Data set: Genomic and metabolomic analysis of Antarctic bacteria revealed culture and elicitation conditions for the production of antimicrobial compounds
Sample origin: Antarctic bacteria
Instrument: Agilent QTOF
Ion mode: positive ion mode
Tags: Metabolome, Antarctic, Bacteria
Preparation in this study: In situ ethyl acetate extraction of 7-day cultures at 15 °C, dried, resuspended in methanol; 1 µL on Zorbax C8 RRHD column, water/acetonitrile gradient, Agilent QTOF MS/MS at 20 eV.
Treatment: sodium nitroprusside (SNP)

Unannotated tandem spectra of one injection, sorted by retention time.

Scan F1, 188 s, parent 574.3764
(93.0676 : 22) (123.0740 : 21) (149.0998 : 100) (150.0943 : 31) (163.1149 : 24)
(236.1481 : 27) (277.1206 : 24) (306.1913 : 25) (320.2040 : 24) (574.3821 : 27)

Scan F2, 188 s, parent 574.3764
(146.1105 : 100) (163.1094 : 40) (173.0913 : 40) (183.1142 : 69) (189.1230 : 56)
(201.1295 : 53) (214.1292 : 40) (221.1296 : 52) (234.1491 : 82) (278.1581 : 36)

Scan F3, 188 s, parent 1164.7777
(503.0912 : 9) (630.5110 : 6) (644.5145 : 6) (986.5755 : 8) (1100.7531 : 7)
(1108.1744 : 2) (1148.4446 : 3) (1157.5911 : 2) (1159.6583 : 2) (1164.7863 : 100)

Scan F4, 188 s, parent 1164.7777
(509.3065 : 5) (540.0908 : 6) (614.3538 : 5) (989.7086 : 3) (1075.6366 : 4)
(1079.6904 : 1) (1164.7849 : 100)

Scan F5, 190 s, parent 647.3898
(69.0318 : 2) (176.1092 : 3) (182.0990 : 3) (229.0824 : 2) (249.1141 : 1)
(279.1730 : 1) (335.1754 : 1) (644.8917 : 2) (645.1464 : 2) (647.3929 : 100)

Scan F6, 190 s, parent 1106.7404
(1100.4398 : 1) (1106.7466 : 100)

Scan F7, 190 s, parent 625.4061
(105.0689 : 100) (106.0709 : 5) (215.1037 : 6) (385.2813 : 3) (386.2942 : 4)
(504.3406 : 5) (524.6479 : 4) (607.4056 : 4) (625.4050 : 69)

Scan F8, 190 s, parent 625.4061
(77.0348 : 7) (79.0532 : 15) (105.0705 : 100) (106.0739 : 11) (119.0464 : 3)
(185.0905 : 4) (221.1120 : 4) (401.2431 : 5) (594.3707 : 4)

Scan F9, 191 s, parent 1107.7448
(332.1917 : 1) (382.2711 : 1) (492.2915 : 1) (643.3669 : 1) (650.3649 : 1)
(661.3848 : 2) (839.4528 : 1) (839.5040 : 1) (960.6777 : 1) (1107.7498 : 100)

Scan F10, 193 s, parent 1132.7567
(219.1683 : 4) (263.7985 : 2) (319.2109 : 2) (555.2660 : 2) (626.4798 : 1)
(691.3877 : 1) (784.5792 : 1) (794.4420 : 2) (1111.8793 : 2) (1132.7577 : 100)

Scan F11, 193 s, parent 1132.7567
(71.0607 : 3) (173.1551 : 2) (502.2612 : 2) (574.3587 : 2) (683.3561 : 2)
(786.5663 : 2) (1042.7009 : 3) (1114.7720 : 2) (1115.7195 : 2) (1132.7589 : 100)

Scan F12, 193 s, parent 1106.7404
(157.1167 : 2) (596.3340 : 2) (600.4669 : 1) (661.3825 : 6) (662.2374 : 1)
(814.5858 : 3) (960.6743 : 4) (1101.4393 : 2) (1103.3719 : 1) (1106.7465 : 100)

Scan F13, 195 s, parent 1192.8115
(841.6119 : 1) (1141.7654 : 1) (1179.4590 : 1) (1185.9727 : 1) (1187.3568 : 1)
(1192.8176 : 100)

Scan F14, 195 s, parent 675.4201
(675.4260 : 100)

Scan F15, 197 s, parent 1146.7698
(505.2800 : 1) (614.3591 : 1) (645.4359 : 1) (799.6045 : 1) (954.8207 : 1)
(999.6999 : 1) (1040.7238 : 1) (1082.7377 : 1) (1104.3494 : 1) (1146.7711 : 100)

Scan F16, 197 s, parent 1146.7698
(86.0952 : 2) (371.1141 : 1) (487.2331 : 1) (556.3217 : 1) (679.8990 : 1)
(683.3459 : 1) (856.6326 : 1) (909.6562 : 1) (981.6882 : 1) (1146.7783 : 100)

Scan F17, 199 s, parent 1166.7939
(242.0971 : 5) (248.9562 : 4) (330.1264 : 4) (674.5269 : 4) (675.3658 : 11)
(896.8049 : 5) (973.7186 : 5) (1127.6128 : 8) (1162.2672 : 4) (1166.7966 : 100)

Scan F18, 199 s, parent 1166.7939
(59.0585 : 21) (86.0959 : 11) (233.1748 : 11) (253.1836 : 36) (328.2235 : 11)
(464.2712 : 13) (625.3651 : 13) (677.3834 : 15) (823.4620 : 11) (1166.7922 : 100)

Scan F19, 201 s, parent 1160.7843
(359.0352 : 2) (995.7117 : 1) (1013.7089 : 1) (1160.7963 : 100)

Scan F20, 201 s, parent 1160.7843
(501.2523 : 1) (518.2843 : 1) (654.5099 : 1) (838.4614 : 1) (868.6386 : 1)
(1160.7960 : 100)

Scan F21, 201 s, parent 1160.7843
(203.1426 : 1) (304.9072 : 1) (663.5289 : 1) (813.6198 : 1) (967.7188 : 1)
(1013.7134 : 1) (1142.7717 : 1) (1160.7944 : 100)

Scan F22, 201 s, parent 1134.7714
(548.3105 : 3) (614.3513 : 3) (1079.4554 : 1) (1080.2028 : 1) (1130.7734 : 1)
(1132.4136 : 1) (1134.7787 : 100)

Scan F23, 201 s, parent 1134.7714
(660.5009 : 2) (661.2103 : 2) (661.3842 : 20) (662.1396 : 2) (666.9503 : 1)
(973.7512 : 4) (1022.4150 : 1) (1120.7729 : 3) (1127.6477 : 2) (1134.7728 : 100)

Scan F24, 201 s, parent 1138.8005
(120.0813 : 6) (320.1951 : 3) (367.1995 : 2) (592.3634 : 4) (643.3779 : 3)
(661.3915 : 21) (662.3870 : 12) (663.3994 : 3) (1120.7622 : 3) (1138.8096 : 100)

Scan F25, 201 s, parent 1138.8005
(183.1092 : 6) (296.1919 : 4) (434.2516 : 5) (593.3831 : 6) (643.3768 : 22)
(661.3920 : 63) (662.3973 : 31) (663.3881 : 4) (1120.8029 : 4) (1138.8059 : 100)

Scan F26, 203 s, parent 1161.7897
(107.9655 : 2) (647.5200 : 1) (683.3740 : 2) (870.6143 : 2) (967.7286 : 1)
(1106.8412 : 2) (1135.0557 : 1) (1159.9757 : 2) (1160.1930 : 2) (1161.7990 : 100)

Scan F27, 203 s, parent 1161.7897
(205.0954 : 2) (661.4042 : 2) (896.6077 : 2) (968.7186 : 2) (969.2669 : 4)
(1154.4174 : 1) (1155.1929 : 1) (1156.1685 : 2) (1160.0397 : 1) (1161.7925 : 100)

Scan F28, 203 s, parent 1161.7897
(100.0828 : 4) (434.2763 : 2) (537.2925 : 2) (599.3460 : 3) (628.4291 : 2)
(661.3835 : 7) (692.3886 : 2) (935.6535 : 2) (1014.6994 : 2) (1161.7965 : 100)

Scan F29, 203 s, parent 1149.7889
(265.1486 : 2) (290.1753 : 1) (445.2988 : 1) (615.4025 : 1) (643.3791 : 1)
(657.4040 : 3) (675.4039 : 5) (845.5955 : 1) (1133.7645 : 1) (1149.7961 : 100)

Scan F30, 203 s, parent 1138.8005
(479.2912 : 8) (626.3588 : 2) (643.4028 : 3) (661.3818 : 26) (661.4877 : 3)
(662.3926 : 4) (948.7082 : 5) (1133.5547 : 2) (1134.5897 : 2) (1138.8011 : 100)

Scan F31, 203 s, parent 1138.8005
(526.3036 : 15) (633.3810 : 9) (643.3915 : 22) (661.3993 : 93) (662.3952 : 45)
(675.4006 : 9) (773.6156 : 12) (1111.8087 : 10) (1122.8077 : 10) (1138.8170 : 100)

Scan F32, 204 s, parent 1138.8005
(220.1309 : 14) (265.1548 : 12) (503.2966 : 13) (611.3475 : 17) (625.3744 : 16)
(633.5294 : 18) (643.3802 : 87) (644.3865 : 38) (661.3855 : 100) (662.3923 : 57)

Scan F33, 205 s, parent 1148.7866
(74.0761 : 2) (334.1736 : 3) (661.3991 : 5) (838.4634 : 3) (911.7072 : 2)
(1086.7478 : 1) (1112.0042 : 1) (1134.8411 : 1) (1145.0168 : 2) (1148.7888 : 100)

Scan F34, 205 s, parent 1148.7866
(59.0496 : 3) (546.3124 : 2) (625.3901 : 2) (643.3804 : 7) (661.3907 : 9)
(675.3946 : 3) (840.6428 : 2) (1001.7118 : 2) (1002.7628 : 4) (1148.7906 : 100)

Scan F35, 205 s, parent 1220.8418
(494.2434 : 1) (870.5391 : 1) (931.0253 : 1) (946.9081 : 1) (1061.5105 : 1)
(1190.8163 : 2) (1202.8269 : 1) (1212.6246 : 1) (1217.4321 : 1) (1220.8455 : 100)

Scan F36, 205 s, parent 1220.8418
(83.0502 : 1) (290.1821 : 2) (563.2606 : 1) (809.1382 : 2) (813.6297 : 2)
(900.6094 : 1) (1037.5946 : 2) (1154.0330 : 3) (1213.6904 : 1) (1220.8452 : 100)

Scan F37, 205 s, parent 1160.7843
(232.0779 : 1) (364.1891 : 1) (437.2244 : 1) (530.3353 : 1) (587.5369 : 3)
(697.4297 : 1) (969.6661 : 1) (1029.7843 : 1) (1155.6842 : 1) (1160.7931 : 100)

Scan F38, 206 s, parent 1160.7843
(492.2758 : 2) (536.3207 : 2) (767.3409 : 2) (838.4515 : 2) (877.4240 : 2)
(967.7079 : 2) (1078.2196 : 2) (1143.8229 : 2) (1147.1674 : 2) (1160.7914 : 100)

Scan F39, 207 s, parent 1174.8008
(437.2271 : 1) (465.2684 : 1) (641.3785 : 1) (981.7485 : 1) (1046.5348 : 1)
(1142.2076 : 2) (1167.0459 : 1) (1169.6573 : 1) (1172.4653 : 1) (1174.8073 : 100)

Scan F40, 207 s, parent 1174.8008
(457.2324 : 1) (614.3350 : 1) (647.3525 : 1) (661.3896 : 1) (668.5218 : 1)
(920.2961 : 1) (953.3783 : 1) (983.7456 : 1) (1169.1257 : 1) (1174.8064 : 100)

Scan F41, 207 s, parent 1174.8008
(265.1692 : 2) (323.2387 : 2) (628.3592 : 2) (643.4033 : 1) (866.6716 : 1)
(1027.7307 : 2) (1062.4484 : 2) (1130.7728 : 2) (1147.8385 : 2) (1174.8035 : 100)

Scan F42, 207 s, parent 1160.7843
(627.3466 : 1) (654.5344 : 1) (828.0132 : 1) (914.6343 : 2) (919.6461 : 1)
(948.7390 : 1) (967.7253 : 1) (1014.7211 : 1) (1155.0753 : 1) (1160.7936 : 100)

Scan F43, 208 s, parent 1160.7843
(302.1975 : 4) (416.3146 : 2) (604.2001 : 2) (626.3843 : 1) (863.1011 : 1)
(967.6957 : 2) (1116.8411 : 2) (1154.2163 : 1) (1156.9222 : 1) (1160.7896 : 100)

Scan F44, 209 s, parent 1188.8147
(1170.7811 : 1) (1188.8231 : 100)

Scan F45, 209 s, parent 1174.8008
(393.2000 : 1) (514.4277 : 2) (550.3265 : 2) (614.3354 : 3) (797.5744 : 2)
(991.7117 : 5) (1134.1998 : 2) (1168.4998 : 1) (1170.5208 : 2) (1174.8060 : 100)

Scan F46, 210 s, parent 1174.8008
(647.3875 : 1) (683.3587 : 3) (794.4305 : 2) (885.6320 : 3) (902.6014 : 4)
(1018.3586 : 2) (1027.7169 : 2) (1132.3889 : 3) (1148.7573 : 1) (1174.8082 : 100)

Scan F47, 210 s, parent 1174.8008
(427.6512 : 3) (635.7987 : 3) (824.4337 : 4) (981.7399 : 3) (1007.7712 : 5)
(1009.7040 : 3) (1027.7483 : 2) (1059.3921 : 10) (1168.4650 : 4) (1174.8076 : 100)

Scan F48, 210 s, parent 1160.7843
(604.1555 : 13) (604.2302 : 5) (604.2593 : 3) (764.5819 : 3) (902.6166 : 5)
(1124.7340 : 2) (1146.5380 : 2) (1155.8285 : 3) (1158.7913 : 6) (1160.7866 : 100)

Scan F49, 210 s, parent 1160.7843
(193.0407 : 7) (226.9453 : 2) (263.1290 : 5) (721.6257 : 2) (1015.7122 : 3)
(1066.1718 : 5) (1106.8195 : 2) (1121.3527 : 2) (1143.7856 : 5) (1160.7909 : 100)

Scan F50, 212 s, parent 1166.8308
(377.2593 : 4) (478.3063 : 2) (506.4543 : 2) (514.3207 : 2) (643.3749 : 3)
(661.3944 : 15) (662.3936 : 6) (663.3900 : 5) (1137.7710 : 2) (1166.8423 : 100)

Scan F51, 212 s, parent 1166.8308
(221.1629 : 7) (314.1893 : 7) (592.3702 : 11) (625.3629 : 8) (643.3790 : 17)
(661.3940 : 100) (662.3950 : 53) (663.3906 : 9) (1137.7737 : 11) (1166.8390 : 99)

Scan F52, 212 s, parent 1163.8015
(294.1470 : 2) (470.6690 : 1) (502.2664 : 2) (572.2217 : 1) (661.3837 : 10)
(662.3945 : 2) (804.6282 : 2) (1136.7689 : 2) (1160.0165 : 1) (1163.8069 : 100)

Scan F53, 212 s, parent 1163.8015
(435.2563 : 3) (542.7599 : 3) (643.3813 : 5) (644.3757 : 4) (661.3893 : 57)
(662.3880 : 9) (804.9146 : 7) (1136.7639 : 5) (1150.2773 : 4) (1163.7992 : 100)

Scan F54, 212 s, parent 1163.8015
(328.2133 : 6) (479.2846 : 13) (592.3555 : 9) (643.3785 : 71) (644.3896 : 11)
(661.3879 : 71) (662.3978 : 12) (688.5482 : 6) (1148.8215 : 8) (1163.8030 : 100)

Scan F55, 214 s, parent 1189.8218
(661.3722 : 1) (838.4505 : 2) (943.6990 : 2) (953.8058 : 1) (996.7266 : 1)
(1183.6239 : 1) (1189.8260 : 100)

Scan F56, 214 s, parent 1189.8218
(460.3230 : 1) (536.2001 : 1) (536.2950 : 1) (614.3621 : 1) (666.9949 : 2)
(684.3746 : 1) (842.6339 : 2) (1042.7313 : 1) (1042.8016 : 2) (1189.8278 : 100)

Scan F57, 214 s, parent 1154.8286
(173.1414 : 1) (625.3979 : 1) (661.3798 : 1) (663.3745 : 1) (675.4088 : 2)
(1027.7155 : 1) (1030.7670 : 2) (1110.7823 : 1) (1136.8646 : 1) (1154.8346 : 100)

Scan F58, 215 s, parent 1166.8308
(86.1007 : 17) (512.2926 : 6) (581.2050 : 5) (661.3893 : 18) (662.3930 : 12)
(663.4127 : 10) (688.5735 : 6) (1136.7740 : 6) (1137.7505 : 13) (1166.8416 : 100)

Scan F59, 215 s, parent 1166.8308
(116.0450 : 12) (117.0927 : 13) (625.3557 : 11) (644.3679 : 15) (661.3844 : 62)
(662.3917 : 54) (983.7231 : 20) (1136.7747 : 11) (1148.8074 : 18) (1166.8298 : 100)

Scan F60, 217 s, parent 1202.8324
(546.3264 : 1) (894.6831 : 1) (957.6882 : 1) (1009.7674 : 1) (1010.7484 : 1)
(1055.7723 : 1) (1202.8422 : 100)

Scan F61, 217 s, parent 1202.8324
(1055.7618 : 1) (1085.8113 : 1) (1202.8414 : 100)

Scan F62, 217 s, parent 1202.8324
(379.1966 : 1) (614.3445 : 1) (691.4005 : 1) (728.5622 : 1) (794.4312 : 1)
(886.9863 : 1) (1009.7929 : 1) (1200.0065 : 1) (1202.8402 : 100)

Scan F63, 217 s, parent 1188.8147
(562.2590 : 1) (574.3184 : 1) (601.3668 : 1) (942.6586 : 1) (1025.7550 : 1)
(1170.8062 : 1) (1183.0140 : 1) (1183.4517 : 1) (1183.9401 : 1) (1188.8224 : 100)

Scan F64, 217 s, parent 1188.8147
(117.0892 : 1) (332.1965 : 1) (702.5802 : 1) (839.4541 : 1) (924.6654 : 1)
(1020.7394 : 1) (1181.4784 : 1) (1184.0951 : 1) (1186.1421 : 1) (1188.8236 : 100)

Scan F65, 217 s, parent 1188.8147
(160.0334 : 2) (206.1488 : 2) (255.1314 : 1) (378.1943 : 2) (615.3396 : 1)
(615.3721 : 2) (709.5474 : 1) (820.4333 : 2) (1145.6124 : 2) (1188.8213 : 100)

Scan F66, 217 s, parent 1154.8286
(522.2827 : 3) (528.3277 : 5) (577.7371 : 1) (661.5403 : 4) (1107.8854 : 2)
(1147.5436 : 1) (1149.6412 : 1) (1154.8352 : 100)

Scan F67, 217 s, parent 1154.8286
(254.8552 : 2) (427.2997 : 2) (518.2545 : 1) (995.7370 : 3) (997.7219 : 3)
(1092.7396 : 2) (1148.3540 : 1) (1148.8090 : 2) (1150.4386 : 2) (1154.8331 : 100)

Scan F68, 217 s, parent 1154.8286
(467.2770 : 3) (643.3914 : 4) (661.3762 : 4) (691.3790 : 8) (881.0063 : 4)
(967.6316 : 4) (1041.7587 : 8) (1042.7593 : 7) (1110.8164 : 4) (1154.8359 : 100)

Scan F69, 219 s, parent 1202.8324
(136.0358 : 1) (380.2130 : 1) (1150.0734 : 1) (1202.8361 : 100)

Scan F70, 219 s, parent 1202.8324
(532.3153 : 1) (574.3155 : 4) (631.3610 : 1) (636.9099 : 1) (673.5450 : 1)
(1146.6658 : 2) (1162.1632 : 2) (1195.5668 : 1) (1197.3130 : 1) (1202.8354 : 100)

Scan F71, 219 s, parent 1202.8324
(154.0793 : 1) (221.0879 : 3) (354.2018 : 2) (629.4775 : 1) (809.6314 : 1)
(838.4913 : 1) (956.7004 : 1) (1055.7572 : 2) (1158.7906 : 1) (1202.8368 : 100)

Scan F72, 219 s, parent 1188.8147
(199.2238 : 2) (422.9508 : 2) (445.2669 : 2) (684.3647 : 1) (691.3800 : 2)
(692.3965 : 1) (1053.7565 : 1) (1183.5846 : 1) (1186.9978 : 1) (1188.8212 : 100)

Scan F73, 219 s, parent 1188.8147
(154.0800 : 1) (336.1786 : 1) (354.2021 : 1) (528.5403 : 1) (548.2882 : 2)
(569.3148 : 1) (614.4708 : 2) (1017.4299 : 1) (1042.7563 : 1) (1188.8230 : 100)

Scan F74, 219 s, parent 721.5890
(97.1007 : 2) (618.5423 : 1) (707.9434 : 1) (721.5923 : 100)

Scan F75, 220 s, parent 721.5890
(59.0611 : 1) (71.0830 : 2) (175.0920 : 1) (721.5914 : 100)

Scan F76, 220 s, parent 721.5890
(59.0611 : 2) (87.0409 : 1) (283.1237 : 1) (333.1924 : 2) (349.1574 : 1)
(640.2795 : 1) (653.0111 : 1) (677.4387 : 2) (717.6901 : 1) (721.5920 : 100)

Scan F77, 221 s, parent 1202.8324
(192.1185 : 1) (389.2408 : 1) (448.5229 : 3) (1064.4082 : 1) (1166.3977 : 1)
(1174.8616 : 1) (1195.5933 : 1) (1196.4662 : 1) (1202.8380 : 100)

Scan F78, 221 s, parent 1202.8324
(194.1091 : 2) (226.0441 : 2) (281.0477 : 1) (373.4214 : 1) (435.2489 : 2)
(595.3566 : 2) (956.7025 : 3) (1184.8333 : 1) (1195.0433 : 1) (1202.8367 : 100)

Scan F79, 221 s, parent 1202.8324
(59.0486 : 4) (81.0551 : 2) (147.0589 : 2) (204.1791 : 2) (288.1710 : 3)
(824.4452 : 2) (1027.7721 : 2) (1055.7729 : 2) (1159.6691 : 1) (1202.8359 : 100)

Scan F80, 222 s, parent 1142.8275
(174.8039 : 2) (321.1730 : 3) (649.3797 : 6) (930.3431 : 4) (930.6595 : 4)
(1061.2233 : 4) (1099.8616 : 3) (1104.3849 : 2) (1116.7948 : 3) (1142.8311 : 100)

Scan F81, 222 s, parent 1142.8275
(608.4769 : 2) (868.7169 : 3) (983.7487 : 3) (1124.8055 : 2) (1135.8638 : 3)
(1136.1710 : 2) (1136.3029 : 1) (1136.4204 : 2) (1137.0356 : 2) (1142.8384 : 100)

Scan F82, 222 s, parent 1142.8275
(57.0311 : 4) (59.0458 : 4) (175.1293 : 5) (279.1100 : 3) (512.3107 : 3)
(565.3785 : 3) (692.3966 : 2) (1030.7548 : 2) (1097.7726 : 2) (1142.8300 : 100)

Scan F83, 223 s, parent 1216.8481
(590.9948 : 1) (601.3785 : 1) (1216.8577 : 100)

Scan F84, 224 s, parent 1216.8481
(454.2374 : 1) (757.3929 : 1) (823.6403 : 1) (1216.8511 : 100)

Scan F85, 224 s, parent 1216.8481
(158.1198 : 1) (710.5712 : 1) (821.4495 : 1) (970.7120 : 1) (1051.8004 : 1)
(1069.7830 : 1) (1070.7932 : 1) (1071.7836 : 1) (1215.1473 : 1) (1216.8558 : 100)

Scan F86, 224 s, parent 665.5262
(311.2990 : 2) (366.8550 : 1) (497.2600 : 1) (552.3167 : 1) (553.3384 : 3)
(609.3995 : 2) (611.3918 : 1) (661.5410 : 1) (662.6709 : 1) (665.5309 : 100)

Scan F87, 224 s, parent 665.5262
(283.2643 : 4) (496.2579 : 4) (497.2745 : 6) (498.2799 : 2) (553.3294 : 7)
(554.3334 : 2) (608.3802 : 3) (609.3894 : 6) (610.4079 : 4) (665.5311 : 100)

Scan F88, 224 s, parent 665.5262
(283.2621 : 14) (311.2949 : 20) (329.0904 : 6) (439.2133 : 7) (440.2130 : 21)
(495.2569 : 11) (496.2615 : 13) (497.2726 : 23) (553.3406 : 15) (665.5338 : 100)

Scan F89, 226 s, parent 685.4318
(685.4373 : 100)

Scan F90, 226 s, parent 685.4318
(685.4371 : 100)

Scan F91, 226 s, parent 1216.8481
(324.0972 : 1) (336.1804 : 2) (721.0012 : 1) (921.5029 : 2) (970.7507 : 1)
(1174.1429 : 1) (1210.7815 : 1) (1216.8541 : 100)

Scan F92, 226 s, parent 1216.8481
(155.9523 : 1) (838.4626 : 1) (933.9626 : 3) (1007.7598 : 1) (1177.8680 : 1)
(1210.5985 : 1) (1210.6444 : 1) (1211.0535 : 1) (1214.7755 : 1) (1216.8541 : 100)

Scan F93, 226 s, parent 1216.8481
(300.1692 : 2) (444.5461 : 1) (445.2903 : 2) (501.2648 : 3) (649.3828 : 1)
(683.3851 : 1) (750.4594 : 1) (1001.7242 : 1) (1209.3081 : 1) (1216.8569 : 100)

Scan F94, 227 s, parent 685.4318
(681.4680 : 1) (685.4367 : 100)

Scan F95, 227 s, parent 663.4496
(57.0698 : 32) (327.0724 : 9) (383.1364 : 24) (439.2021 : 51) (440.2025 : 27)
(495.2660 : 100) (496.2699 : 47) (497.2684 : 12) (551.3243 : 27) (552.3277 : 8)

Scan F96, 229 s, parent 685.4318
(685.4355 : 100) (685.7483 : 1) (685.9261 : 2)

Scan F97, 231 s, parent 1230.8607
(837.6801 : 1) (970.7101 : 1) (1020.1269 : 1) (1083.8232 : 1) (1222.4646 : 1)
(1223.1527 : 1) (1223.6970 : 1) (1223.7686 : 2) (1224.5680 : 1) (1230.8629 : 100)

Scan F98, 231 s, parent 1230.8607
(360.2446 : 2) (536.9208 : 1) (628.3681 : 1) (702.8638 : 1) (822.0250 : 2)
(938.7321 : 1) (1053.7734 : 1) (1083.7880 : 3) (1227.0983 : 1) (1230.8661 : 100)

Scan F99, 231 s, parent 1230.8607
(140.0702 : 4) (157.1262 : 2) (375.1877 : 2) (597.5020 : 2) (653.2623 : 3)
(675.3628 : 4) (895.6980 : 3) (922.7317 : 2) (1008.6204 : 2) (1230.8656 : 100)

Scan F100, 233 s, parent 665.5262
(553.5771 : 1) (665.5316 : 100)

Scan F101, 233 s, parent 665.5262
(115.0734 : 2) (244.0156 : 1) (284.2692 : 1) (311.3016 : 3) (484.3450 : 1)
(608.3786 : 1) (608.4205 : 1) (609.3895 : 1) (610.3931 : 1) (665.5300 : 100)

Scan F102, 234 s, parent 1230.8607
(169.0456 : 1) (518.3070 : 1) (640.3454 : 1) (940.6768 : 3) (1018.2278 : 1)
(1188.2755 : 1) (1223.9761 : 1) (1224.2933 : 1) (1230.8643 : 100)

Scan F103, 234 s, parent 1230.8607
(383.2376 : 1) (670.0267 : 1) (721.2527 : 1) (834.4529 : 1) (838.5131 : 1)
(1159.7839 : 1) (1204.8893 : 1) (1226.4335 : 1) (1228.4314 : 1) (1230.8666 : 100)

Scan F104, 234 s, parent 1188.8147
(355.2013 : 2) (449.2570 : 2) (615.1680 : 1) (736.2530 : 1) (903.4228 : 1)
(1041.7531 : 1) (1145.3678 : 2) (1146.3160 : 1) (1185.1218 : 1) (1188.8220 : 100)

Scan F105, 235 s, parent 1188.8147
(100.9096 : 1) (156.1422 : 1) (255.8504 : 2) (306.8537 : 1) (842.6422 : 1)
(896.6600 : 1) (1106.6726 : 1) (1181.7289 : 2) (1183.5961 : 1) (1188.8209 : 100)

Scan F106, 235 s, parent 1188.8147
(66.0371 : 2) (368.2082 : 2) (379.1895 : 2) (501.2643 : 2) (707.2786 : 4)
(1024.7261 : 3) (1042.7815 : 2) (1122.8585 : 3) (1155.0062 : 2) (1188.8212 : 100)

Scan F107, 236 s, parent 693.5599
(267.9473 : 1) (693.5633 : 100)

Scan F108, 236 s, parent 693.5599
(309.2762 : 1) (557.2852 : 1) (693.5639 : 100)

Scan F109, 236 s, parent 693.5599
(67.0531 : 3) (156.9910 : 1) (221.7850 : 1) (311.2938 : 2) (312.3045 : 2)
(437.3308 : 2) (506.0506 : 1) (675.5403 : 2) (691.2882 : 1) (693.5620 : 100)

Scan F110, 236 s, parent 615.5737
(86.0954 : 1) (209.1987 : 1) (311.2924 : 4) (317.2570 : 4) (330.2478 : 4)
(376.2593 : 1) (523.0864 : 1) (612.0005 : 1) (612.7776 : 1) (615.5788 : 100)

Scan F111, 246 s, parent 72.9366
(55.9344 : 59) (56.9424 : 100)

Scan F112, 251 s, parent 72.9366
(55.9338 : 100) (56.0478 : 72) (56.9410 : 91) (72.9353 : 46)
